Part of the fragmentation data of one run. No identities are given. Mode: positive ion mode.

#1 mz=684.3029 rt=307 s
      mass    int [%]
=====================
  151.0760        100
  191.1080         50
  358.2017         31
  120.0821         27
  234.0757         27
  247.0966         26
  508.2655         25
  205.1232         24
  222.0771         23
  290.1443         22
  126.0206         19
  159.0923         18
  177.0941         17
  227.1747         17
  215.1418         17
  302.1328         15
  248.0953         15
  262.1028         15
  233.1890         15
  175.0745         14
  208.0638         14
  227.1084         13

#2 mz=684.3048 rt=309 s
      mass    int [%]
=====================
  151.0745        100
  508.2773         42
  358.2015         29
  126.0241         25
  205.1199         21
  191.1041         21
  370.2059         19
  234.0820         18
  509.2801         18
  136.0785         17
  120.0816         16
  383.2608         14
  175.0691         14
  159.0923         12
  374.2122         12
  510.2808         12
  129.1030         11
  222.0733         11
  152.0815         10
  219.1372         10
  245.1880         10
  302.1440         10

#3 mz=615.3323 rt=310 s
      mass    int [%]
=====================
  177.0533        100
  437.1671         59
  438.1746         15
  178.0526         14
  613.2095         12
  145.0257         12
  369.1795         11
  359.1886          6
  482.2655          5
  420.1431          5
  444.2122          4
  159.0895          4
  137.0794          4
  147.0771          4
  300.1573          4
  116.0700          4
  229.1212          4
  351.0750          3
  117.0339          3
  342.1766          3
  165.0890          3
  463.1538          3

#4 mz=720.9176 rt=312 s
      mass    int [%]
=====================
  215.1384        100
  316.1866         31
  216.1445         11
  317.1909          9
  546.2120          8
  120.0804          8
  545.2842          7
  299.1804          6
  478.2607          6
  719.4144          6
  258.1175          5
  147.0442          5
  323.1446          5
  559.2798          5
  300.1729          5
  344.1899          5
  155.0674          5
  278.1492          5
  211.1417          5
  395.2730          5
  389.2190          4
  201.1119          4

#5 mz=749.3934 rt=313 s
      mass    int [%]
=====================
  263.1381        100
  395.2903         24
  187.1076         16
  177.0511         13
  294.1865         13
  379.2896         12
  264.1397          9
  159.0823          9
  147.0415          9
  247.1443          9
  145.0483          9
  673.3931          8
   86.1006          8
  260.1591          8
  383.2659          8
  185.1283          8
  729.3734          7
  292.1971          7
  502.3004          7
  342.1839          7
  172.0752          6
  184.1658          6

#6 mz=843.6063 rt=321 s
      mass    int [%]
=====================
  379.2938        100
  361.2836         55
  380.2979         34
  362.2814         13
  235.1039         13
  187.1515         10
  462.2760         10
  213.1190          9
  227.1388          9
  211.1293          9
  173.1251          8
  624.2953          8
  185.1588          8
  199.1831          8
  245.0932          8
  136.0856          8
  177.0559          8
  484.3291          8
  147.1186          8
  199.0739          7
  558.3840          7
  254.1485          7

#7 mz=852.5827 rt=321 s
      mass    int [%]
=====================
  379.2918        100
  361.2830         56
  362.2826         21
  215.1362         17
  380.3002         15
  365.3141         12
  216.1400          8
  127.0934          8
  274.1940          8
  234.0943          8
  374.1800          7
  246.1553          7
  554.2610          7
  285.1183          6
  243.1157          6
  213.1586          5
  265.1446          5
  510.2639          5
  705.3130          5
  473.2615          5
  173.1175          5
  480.2746          5

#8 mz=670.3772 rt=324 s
      mass    int [%]
=====================
  494.3447        100
  495.3484         29
  333.2414         28
  670.3765         24
  435.2734          9
  334.2448          9
  123.0454          5
  496.3497          5
  141.0196          4
  305.2469          3
  144.0991          3
  235.1086          3
  436.2764          3
  494.2623          3
   85.0294          3
  110.0728          2
  357.2406          2

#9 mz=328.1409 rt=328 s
      mass    int [%]
=====================
  298.1310        100
  259.1126         34
  238.1064         23
  289.1203         15
  268.1255         14
  260.1155         13
  215.1127         12
  258.1261         11
  217.0982          9
  208.0998          9
  262.1151          8
  261.2256          8
  249.1861          8
  280.1943          7
  299.1384          7
  216.1346          7
  149.1332          7
  288.1311          6
  301.1871          6
  248.1173          6
  231.0968          6
  246.1165          6

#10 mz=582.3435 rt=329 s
      mass    int [%]
=====================
  162.0220        100
  130.0505         38
  180.0336         35
  367.2966         22
  163.0245         20
  138.0225         19
  120.0119         14
  110.0747         13
  297.1257         13
  349.2906         12
  120.0827         12
  251.1563         12
  399.2722         12
  145.0998         11
  201.1670         10
  134.1081         10
  129.1021         10
  197.1340          9
  217.1307          8
  215.1417          8
  173.1357          8
  253.1957          8

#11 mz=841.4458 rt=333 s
      mass    int [%]
=====================
  219.1305        100
  688.3772         70
  347.1911         55
  491.2881         29
  470.2433         27
  329.1780         23
  242.1491         22
  378.1977         22
  360.1878         20
  265.1150         17
  199.1768         16
  461.2865         15
  460.2871         14
  492.2876         13
  201.1285         12
  230.1103         12
  177.0527         12
  360.1442         11
  213.1619         11
  208.0572         11
  826.9776         10
  220.1331          9

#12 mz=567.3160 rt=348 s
      mass    int [%]
=====================
  226.0855        100
  198.0917         61
  227.0885         12
  339.1702          9
  151.0790          9
  199.0943          7
   86.0972          6
  110.0691          6
  136.0784          5
  229.1536          5
  116.0719          4
  207.0971          4
  335.1942          4
  216.0859          4
  302.2163          4
  170.0947          3
  210.2311          3
  159.0905          3
  279.2440          3
  455.2455          3
  177.0591          3
  185.1286          3

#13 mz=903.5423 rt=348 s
      mass    int [%]
=====================
  589.2994        100
  590.2997         38
  591.3101         10
  187.1062          6
  417.3297          4
  337.2312          4
  272.1242          4
  301.2144          3
  489.3205          3
  151.0711          3
  431.2978          3
  213.0646          3
  353.1917          3
  481.2393          3
  584.3377          3
  764.9673          2
  340.1943          2
  288.1278          2
  342.2335          2
  164.0354          2
  453.2716          2
  590.1947          2

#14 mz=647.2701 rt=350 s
      mass    int [%]
=====================
  299.1365        100
  300.1424         29
  647.2698         28
  337.2373         23
  335.2100         19
  473.3268         18
  441.1671         18
  301.1189         17
  255.1097         16
  443.1787         12
  227.1755         10
  279.2278          8
  120.0830          7
  302.1184          7
  312.1535          7
  241.1398          7
  162.0917          6
  199.1828          6
  183.1451          6
  233.1321          6
  159.0936          6
  327.1362          6

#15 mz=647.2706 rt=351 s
      mass    int [%]
=====================
  299.1370        100
  473.3214         34
  327.1276         28
  443.1759         27
  300.1416         23
  441.1736         16
  383.1648         16
  442.1642         14
  190.0868         12
  312.1515         11
  271.1114         10
  177.0919         10
  328.1277         10
   97.1033          9
  167.1097          9
  469.3228          9
  337.2368          9
  136.0720          8
   84.0825          8
  391.2535          8
  110.0735          8
  197.1265          8

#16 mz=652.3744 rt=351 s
      mass    int [%]
=====================
  263.1392        100
  264.1380         19
  473.3323         19
  439.3607         14
  474.3275         13
  337.2333         13
  165.0934         10
  439.3245         10
  432.1982          9
  251.1538          8
  187.1441          8
  650.3817          8
  137.0961          8
  376.2292          8
  457.3677          8
  405.3115          7
  457.2792          7
  649.2803          7
  298.1687          7
  263.0914          7
  648.3845          7
  198.1373          7

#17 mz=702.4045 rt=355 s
      mass    int [%]
=====================
  333.1787        100
  334.1831         24
  474.2608         11
  116.0727          8
  287.1778          6
  446.2624          6
  120.0814          4
  587.3411          4
  699.4029          4
  200.1359          4
  110.0721          3
  297.1619          3
   86.0976          3
  173.1277          3
  243.1473          3
  187.1068          3
  126.0227          3
  199.1789          3
  159.0910          3
  335.1974          3
  475.2476          3
  361.1843          3

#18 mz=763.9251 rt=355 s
      mass    int [%]
=====================
  475.1732        100
  476.1757         26
  299.1432         16
  300.1608         16
  477.1729          8
  472.2747          6
  431.2203          5
  761.2983          5
  583.3293          4
  398.2357          4
  413.2540          4
  431.1773          4
  483.2919          4
  187.1033          4
  413.2286          4
  526.3557          3
  167.0731          3
  177.0452          3
  503.2819          3
  640.4233          3
  373.3045          3
  357.1822          3

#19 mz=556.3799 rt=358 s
      mass    int [%]
=====================
  151.0750        100
  217.0833         27
  152.0737         26
  359.2460         24
  175.0725         24
  191.1028         21
  192.1131         20
  175.1170         15
  272.1270         15
  205.1188         12
  247.0975         11
  255.1102         11
  112.0873         10
  268.2226          8
  239.0843          8
  211.2054          8
  184.1096          7
  243.0884          7
  129.1053          7
  196.0715          7
  175.1479          6
  116.0724          6

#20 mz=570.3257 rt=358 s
      mass    int [%]
=====================
  151.0759        100
  191.1043         40
  359.2564         21
  120.0792         14
  175.0714         14
  205.1226         13
  152.0750         12
  217.0869         11
  199.1089         11
  360.2663         11
  309.1434         10
  147.1127          8
  141.0181          8
  192.1087          7
  121.0973          7
  155.0831          7
  195.0901          7
  247.0934          6
  205.1050          6
  206.1041          6
  185.0925          6
  241.1234          6

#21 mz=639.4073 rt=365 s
      mass    int [%]
=====================
  165.0909        100
  445.3636         16
  467.3513         14
  427.3627         13
  191.1070         13
  120.0794         12
  205.1119         12
  167.0691         12
  341.1232         11
  166.0901         11
  465.3036         11
  233.1736          9
  445.3226          9
  145.1004          9
  409.3512          9
  141.0197          9
  366.2207          8
  428.3593          8
  479.2719          8
  112.0788          7
  229.1579          7
   81.0532          7

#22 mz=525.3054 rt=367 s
      mass    int [%]
=====================
  184.0758        100
  269.1663         20
  270.1656         19
  297.1589         15
  185.0771         13
  116.0689         11
   95.0874         10
  161.1268          8
  137.0538          8
  233.1590          7
  171.1147          6
  298.1692          6
  203.1412          6
  273.1314          6
  380.2624          6
  178.1346          6
  187.1113          6
  331.0979          6
   89.0391          6
  251.1810          5
  507.3276          5
  182.0825          5

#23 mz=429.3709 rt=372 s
      mass    int [%]
=====================
  165.0896        100
  166.0949         14
  137.0950         12
  205.1199         12
  105.0719          9
  243.2091          8
  109.0986          7
  145.0594          5
  119.0853          5
  163.0789          5
   90.0364          5
  131.0876          5
  107.0835          4
  111.0430          4
   91.0565          4
  190.1694          4
  125.1041          4
  241.0113          4
  239.1141          4
  384.2835          4
  121.0669          4
  306.2671          4

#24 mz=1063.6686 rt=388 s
      mass    int [%]
=====================
  544.3383        100
  520.3370         98
 1063.6770         38
  545.3429         33
  521.3399         31
  542.3201         20
  104.1074         19
  184.0728         12
  522.3400          6
  568.3416          6
  546.3344          6
  623.4433          5
  543.3239          5
  566.3193          5
  520.2634          4
  502.3287          4
  483.2381          4
  526.3300          3
  647.4351          3
 1061.6523          3
  558.3599          3
  569.3411          2

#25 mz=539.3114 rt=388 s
      mass    int [%]
=====================
  483.2442        100
  104.1056         77
  146.9784         14
  184.0676         11
  484.2423         10
   86.0975          6
  123.0456          4
  235.1004          4
  502.3232          3
  147.1133          3
  240.1014          2
  347.2932          2
  337.2703          2
  161.1280          2

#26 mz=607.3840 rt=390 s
      mass    int [%]
=====================
  151.0750        100
  175.0740         47
  217.0844         25
  247.0939         18
  291.0854         10
  191.1059          6
  273.0762          6
  152.0750          6
  176.0821          5
  496.3491          5
  129.0996          5
  248.1011          4
  165.0876          4
  120.0826          4
  119.0811          3
  292.0893          3
  185.1284          3
  218.0866          3
  353.2273          3
  187.1044          3
  175.0483          3
  217.0530          3

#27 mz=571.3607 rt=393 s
      mass    int [%]
=====================
  184.0729        100
  217.0858         19
  247.0970         13
  104.1088         11
  185.0774          7
  125.0003          6
  216.0775          6
  496.3585          5
   86.0964          5
  191.1774          4
  184.0420          4
  199.1095          4
  218.0844          4
  120.0807          4
  215.0634          3
  181.0258          3
  497.3597          3
  291.0911          3
  175.0776          3
  142.0634          3
  183.9986          3
  137.1336          3

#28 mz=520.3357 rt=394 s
      mass    int [%]
=====================
  184.0736        100
  146.9814         33
  104.1079         23
  313.2741         16
  459.2488          8
  185.0784          8
  125.0008          7
   86.0979          4
  518.3207          4
  257.2452          4
  314.2757          3
  109.0997          3
  195.0822          2

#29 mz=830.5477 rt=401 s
      mass    int [%]
=====================
  518.3195        100
  459.2458         31
  519.3244         29
  104.1081         21
  460.2509          7
  520.3293          5
  105.1095          4
  518.2112          2

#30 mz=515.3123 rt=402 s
      mass    int [%]
=====================
  459.2455        100
  104.1074         59
  313.2685          8
  146.9828          7
  460.2491          4
   86.0976          3
  479.3313          3
  240.0962          3
  105.1119          2

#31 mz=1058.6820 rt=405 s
      mass    int [%]
=====================
  480.3057        100
  339.2870         40
  481.3055         22
  462.2950         20
  340.2904         10
  463.3194          8
  482.3090          7
  269.2287          7
  496.3589          6
  479.2496          6
  438.2836          5
  184.0695          4
  283.2607          4
  419.2504          4
  465.3537          4
  308.3029          4
  340.2604          4
  429.3285          3
  480.2128          3
  265.2504          3
  483.2501          3
  198.0602          3

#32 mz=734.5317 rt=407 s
      mass    int [%]
=====================
  438.2959        100
  266.2829         50
  284.2936         24
  439.2974         24
  420.2820         17
  267.2844          8
  364.2637          8
  421.2848          6
  184.0694          5
  198.0470          4
  155.0081          4
  285.2978          3
  395.2476          3
  142.0289          2

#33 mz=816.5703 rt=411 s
      mass    int [%]
=====================
  544.3366        100
  485.2613         61
  104.1078         37
  545.3380         34
  486.2651         20
  546.3353         10
  184.0793          6
  487.2720          5
  146.9798          5
  175.0720          3
  544.2347          3
   99.1059          3
   86.0982          2
  331.1249          2
  339.2882          2
  175.1404          2
  311.2213          2
  185.1705          2
  286.1418          2
  523.3646          2
  522.3480          2
  215.1379          2

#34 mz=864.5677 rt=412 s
      mass    int [%]
=====================
  544.3328        100
  545.3366         42
  104.1066         29
  485.2573         16
  532.2612          6
   95.0852          4
  434.2453          4
  136.0367          4
  194.0889          4
  423.3282          4
  566.4202          4
  297.2437          4
  489.4200          4
  711.2994          4
  220.0844          4
  109.1055          4
  546.3571          4
  634.2283          4
  318.2958          4
  439.1909          4
  485.1583          4
  617.2394          4

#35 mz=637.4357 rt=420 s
      mass    int [%]
=====================
  317.2066        100
  343.2248         37
  318.2039         22
  341.2044         12
  344.2279         10
  165.0901          9
  243.2143          6
  318.2970          6
  179.0703          6
  184.0730          5
  317.1413          4
  135.1258          4
  187.0708          4
  282.2707          4
  319.2171          4
  443.3381          4
  325.2095          4
  107.0908          4
  161.0982          4
  635.3630          4
  186.0830          4
  199.1833          4

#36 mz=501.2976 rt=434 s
      mass    int [%]
=====================
  461.2628        100
  443.2532         19
  341.3007         16
  145.9969         10
  195.0021          7
  462.2594          6
  342.3076          4
  477.2325          4
  363.2930          4
  364.9696          3
  459.2245          3
  499.3025          3
   86.0987          3
  227.1148          3
  382.2987          2
  304.2876          2
  177.0600          2

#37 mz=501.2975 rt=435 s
      mass    int [%]
=====================
  461.2619        100
  443.2579         14
  341.2988         11
  462.2626          8
  184.0751          4
  264.2044          4
  145.9930          4
  343.3355          4
  244.1663          4
  400.3289          3
  194.9982          3
  279.2055          3
  245.2214          3
  259.1687          3
  267.2646          3
  150.0909          3
  342.2958          3
  319.2285          3
  221.1519          3
  242.0981          3
  381.3274          3
  435.2491          3

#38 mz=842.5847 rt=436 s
      mass    int [%]
=====================
  546.3522        100
  487.2813         34
  547.3555         22
  146.9816         12
  488.2828          8
  548.3612          5
  341.3046          5

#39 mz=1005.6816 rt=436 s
      mass    int [%]
=====================
  524.3687        100
  184.0736         92
  525.3737         20
  482.3204         13
  546.3472          9
  526.2933          7
  185.0771          5
  504.2901          5
  483.3182          5
  247.0529          5
  526.3805          5
  411.3250          4
  524.2734          4
  547.3533          4
  404.2772          4
  184.0385          4
  157.0814          4
 1002.4558          4
  217.1882          3
   95.0882          3

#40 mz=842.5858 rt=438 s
      mass    int [%]
=====================
  546.3563        100
  487.2754         64
  547.3514         34
  146.9809         27
  488.2858         25
  184.0754         15
  341.3058         14
  548.3472         11
  397.1923          8
  199.1490          8
  216.0399          8
  554.3319          7
  377.2336          7
  441.1896          6
  489.2764          6
  104.1051          6
  129.1050          6
  129.0668          6
  665.5147          6
  614.3624          6
  197.0761          6
  407.3262          6

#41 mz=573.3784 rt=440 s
      mass    int [%]
=====================
  184.0736        100
  175.0744         28
  104.1081         26
  151.0744         26
  217.0861         18
  191.0999         15
  177.0873         11
  185.0770         11
  247.0957         10
  216.0814          9
  310.1027          9
  205.1139          8
  309.0954          7
  480.3558          6
  191.0690          6
  481.3602          6
  101.0710          6
  107.0829          6
  124.9920          5
  263.0803          5
  179.1112          5
  186.1424          5

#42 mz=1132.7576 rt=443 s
      mass    int [%]
=====================
  524.3699        100
  525.3715         30
  546.3502         22
  547.3556          7
  506.3651          4
  184.0711          4
  526.3732          3
  524.2430          3
 1128.6968          3
  104.0804          3
  213.0776          3
  171.0682          3
  525.2872          2

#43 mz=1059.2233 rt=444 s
      mass    int [%]
=====================
  524.3663        100
 1047.7347         31
  525.3752         31
 1048.7284         30
  546.3486         29
  547.3538         11
  104.1043          9
 1049.7266          8
  524.8394          7
  570.5107          7
  526.3741          6
  548.3606          5

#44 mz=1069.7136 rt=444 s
      mass    int [%]
=====================
 1069.7216        100
  546.3494        100
  524.3664         29
  547.3543         27
  104.1077         14
  525.3693         10
  546.2365          4
  543.3147          4
  502.3565          3
  189.1215          3
  550.3837          3
  538.3745          3
  105.1158          3

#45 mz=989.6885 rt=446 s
      mass    int [%]
=====================
  524.3712        100
  525.3710         31
  184.0745         17
  526.3832          8
  546.3584          7
  547.3475          3
  547.3842          3
  525.3002          3
  506.3644          3
  438.1708          2
  561.3234          2
  185.0750          2

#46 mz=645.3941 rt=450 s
      mass    int [%]
=====================
  469.3622        100
  470.3660         25
  199.0193         18
  645.3942         12
  165.0911          9
  471.3737          4
  166.0936          4
  187.0701          3
  181.0046          3
  167.0965          2

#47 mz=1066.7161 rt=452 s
      mass    int [%]
=====================
  165.0913        100
  182.0811         67
  429.3732         66
  444.3098         64
  445.3133         21
  166.0951         15
  183.0839         14
  341.1222         12
  430.3755         11
  136.0766         11
  179.1053          8
  605.4105          7
  429.3202          7
  264.2369          7
  446.3174          6
  184.0896          5
  348.2962          4
  342.1236          4
  398.3091          4
  132.1017          4
  606.3793          4
  426.2970          3

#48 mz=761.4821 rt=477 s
      mass    int [%]
=====================
  761.4784        100
  184.0723         22
  664.4309          7
  759.4756          4
  398.2155          3
  375.1766          3
  646.4232          3
  718.4836          2
  185.0761          2
  618.4282          2
  434.2708          2
  664.3885          2
  717.3898          2
  717.4610          2
  265.1424          2
  665.4385          2
  178.0938          2
  452.3157          2
  159.0878          2
   97.0652          2
  470.3484          2
  291.1760          2

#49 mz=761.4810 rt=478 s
      mass    int [%]
=====================
  761.4814        100
  184.0727          7
  664.4293          6
  434.2708          3
  665.4230          3
  717.4539          2
  285.1213          2
  646.4197          2
  618.4378          2
  456.2528          2
  481.2715          1
  435.2755          1
  733.4757          1
  744.4784          1
  185.0792          1
  517.3744          1
  399.2087          1
  120.0796          1
  719.4771          1
  718.4443          1
  619.4272          1
  240.0267          1

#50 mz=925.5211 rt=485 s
      mass    int [%]
=====================
  337.2723        100
  338.2741         21
  517.2938         17
  124.1253          7
  329.1549          6
  473.2672          5
  567.3545          5
  922.0106          5
  120.0755          5
  473.2274          5
  167.1353          5
  399.3287          5
  542.3035          5
  429.2961          5
  176.1443          5
  595.3761          5

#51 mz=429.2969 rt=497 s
      mass    int [%]
=====================
  120.0805        100
  429.2979         25
  121.0841         14
  103.0553         14
  166.0851         13
   91.0571          8
  119.0922          6
  133.1025          6
  149.0611          6
   97.0665          5
  151.0783          5
  131.0469          5
  167.0920          4
  147.0775          4
  109.0962          4
  108.0984          4
  110.1078          4
  257.0923          4
  177.0801          4
  263.2479          4
  378.2949          4

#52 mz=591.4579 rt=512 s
      mass    int [%]
=====================
  591.4588        100
  293.2093         36
  321.2391         25
  294.2126          6
  322.2388          5
  193.1529          3
  159.1185          2
  184.0697          2
  322.2094          2
  215.1327          2
  331.2403          2
  347.2925          2
  105.0702          2
  309.2111          2
  400.3497          2
  263.2093          1
  423.2649          1
   95.0688          1
  137.0931          1
  481.8542          1

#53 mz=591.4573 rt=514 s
      mass    int [%]
=====================
  591.4581        100
  293.2086         36
  321.2368         24
  533.2488          5
  294.2114          5
  322.2461          5
  293.1432          2
  295.2080          2
  159.1101          1
  443.4675          1
  316.0263          1
  250.2560          1
  125.0932          1
  323.2497          1
  338.2814          1
  528.3770          1
  177.1637          1

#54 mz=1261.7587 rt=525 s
      mass    int [%]
=====================
  366.1395        100
  204.0872         16
  367.1415         11
  186.0763          5
  368.1428          5

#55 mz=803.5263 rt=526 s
      mass    int [%]
=====================
  184.0727        100
  146.9779         12
  745.4586          7
  746.4801          7
  621.4805          6
  480.2883          6
   86.0981          6
  126.0212          5
  418.3352          4
  600.5154          4
  147.0976          4
  337.2594          4
  651.1743          4
  283.9916          4
  619.4622          4
  223.1591          4
   98.9837          4
  487.3454          4
  321.2315          4
  469.2391          4

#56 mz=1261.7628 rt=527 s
      mass    int [%]
=====================
  366.1375        100
  367.1390         15
  204.0846         13
  186.0739          3
  368.1465          3
  572.5319          3

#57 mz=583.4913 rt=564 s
      mass    int [%]
=====================
  299.1371        100
  286.1296         35
  300.1370         21
  209.1294          9
  269.0991          8
  203.1441          8
  183.1139          8
  287.1361          8
  165.0909          7
  147.1151          7
  119.0860          7
  133.1020          7
  353.2533          6
  211.0838          5
  235.2100          5
  221.1319          5
  107.0875          5
  241.1440          5
  149.1312          5
  173.0951          5
  121.1037          5
  161.1321          5

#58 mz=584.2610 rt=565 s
      mass    int [%]
=====================
  299.1389        100
  286.1289         41
  300.1443         28
  221.1543         21
  584.2542         16
  287.1286         12
  504.3561         10
  253.2138         10
  165.0923          8
  352.2384          7
  491.3466          7
  121.1015          7
  175.1441          6
  505.3636          6
  301.1367          5
  187.1492          5
  286.1859          5
  198.1429          4
  208.1490          4
  582.4435          4
  171.1180          4
  109.1107          3

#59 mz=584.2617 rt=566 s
      mass    int [%]
=====================
  299.1385        100
  286.1307         23
  300.1398         18
  504.3599         13
  221.1449         11
  167.1084         10
  352.2380          9
  135.1189          9
  229.1574          9
  584.2569          8
  412.3004          8
  247.1694          8
  287.1372          7
  491.3560          6
  175.1490          6
  164.1243          6
  181.1205          6
  133.1030          6
  137.1332          6
  147.1229          5
  448.2675          5
  325.2076          5

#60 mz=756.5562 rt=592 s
      mass    int [%]
=====================
  756.5590        100
  184.0731         76
  125.0044          7
  177.1068          5
  135.0842          5
   86.0940          4
  185.0701          4

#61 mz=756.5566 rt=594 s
      mass    int [%]
=====================
  184.0729        100
  756.5656         92
  186.0539          3
  518.3153          3
   86.0950          3
  164.0114          3
  418.2970          3

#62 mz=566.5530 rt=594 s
      mass    int [%]
=====================
  264.2639        100
  282.2730         52
  310.3069         51
  299.3020         15
  265.2747         14
  281.2894          9
  252.2633          8
  311.2986          8
  211.1313          7
  327.3376          7
  283.2737          7
  264.2191          6
  564.5623          5
  147.1127          4
  236.2406          4
  327.3034          4

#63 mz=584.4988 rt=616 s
      mass    int [%]
=====================
  262.2542        100
  280.2611         19
  263.2565         19
  282.2780         16
  262.2211         12
  281.2652         11
   82.0635          7
  299.3075          7
  271.1833          6
  299.2416          6
  282.2501          6
  107.0886          6
  195.1231          5
  173.1380          5
  119.0889          5
  483.2542          5
  410.2763          5
  462.3258          5

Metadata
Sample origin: Mus musculus
Instrument: maXis
Study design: Antibiotic-treated mice were gavaged with individual bile acids (glycocholic, taurocholic, tyrosocholic, or a phenylalanocholic/leucocholic/tyrosocholic mix) or vehicle. Tissues and blood from many body sites were profiled by LC-MS to map bile acid distribution.
Preparation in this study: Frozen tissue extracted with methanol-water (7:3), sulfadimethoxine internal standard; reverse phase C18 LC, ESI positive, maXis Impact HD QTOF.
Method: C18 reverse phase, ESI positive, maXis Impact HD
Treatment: gavage of Taurocholic acid
Health: healthy
Extract: methanol-water (7:3)
Background: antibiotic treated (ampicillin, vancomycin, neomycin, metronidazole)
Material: ileum
Data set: Antibiotic Mice All Tissue
